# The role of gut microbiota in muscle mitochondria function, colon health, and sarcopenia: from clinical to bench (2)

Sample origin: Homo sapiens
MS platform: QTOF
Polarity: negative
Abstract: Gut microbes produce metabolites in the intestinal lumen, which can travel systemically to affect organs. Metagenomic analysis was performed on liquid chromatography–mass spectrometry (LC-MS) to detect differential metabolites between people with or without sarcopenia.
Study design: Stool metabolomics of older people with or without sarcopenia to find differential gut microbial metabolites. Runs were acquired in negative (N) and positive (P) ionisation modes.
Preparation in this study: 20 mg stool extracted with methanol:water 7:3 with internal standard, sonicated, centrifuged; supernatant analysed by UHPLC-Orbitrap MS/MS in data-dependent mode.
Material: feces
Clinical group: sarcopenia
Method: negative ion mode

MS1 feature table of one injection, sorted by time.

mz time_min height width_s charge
585.233 5.16 5.0e2 3 -
524.248 5.16 4.1e2 2 -
550.261 5.17 9.1e2 3 -
931.574 5.17 7.4e2 2 -
579.276 5.17 6.8e2 2 -
523.243 5.17 6.2e2 2 -
547.285 5.17 5.0e2 3 -
437.971 5.17 3.7e2 3 -
265.144 5.17 3.2e2 2 -
415.214 5.18 4.6e2 3 -
115.077 5.19 5.5e2 4 -
363.941 5.19 2.9e2 14 -
491.284 5.20 6.4e2 10 -
981.015 5.20 3.3e2 12 -
254.949 5.20 3.0e2 6 -
197.931 5.21 2.8e2 8 -
119.037 5.22 2.8e2 6 -
173.013 5.23 3.8e2 8 -
181.937 5.23 2.5e2 5 -
536.212 5.23 5.1e2 2 -
477.248 5.24 7.1e2 3 -
213.112 5.24 2.9e2 3 -
255.121 5.24 2.7e2 6 -
168.030 5.25 7.4e2 9 -
463.269 5.25 5.2e2 2 -
245.895 5.25 4.4e2 14 -
228.161 5.25 3.7e2 2 -
110.984 5.25 3.1e2 9 -
127.871 5.26 4.4e2 14 -
194.955 5.26 4.1e2 6 -
445.188 5.27 4.3e2 3 -
256.822 5.28 5.7e2 71 -
307.118 5.28 3.9e2 2 -
217.850 5.29 4.9e2 105 -
198.808 5.29 2.6e2 7 -
209.080 5.31 4.7e2 2 -
373.186 5.32 4.5e2 3 -
243.160 5.33 4.4e2 83 -
222.835 5.33 3.8e2 3 -
421.259 5.33 4.5e2 2 -
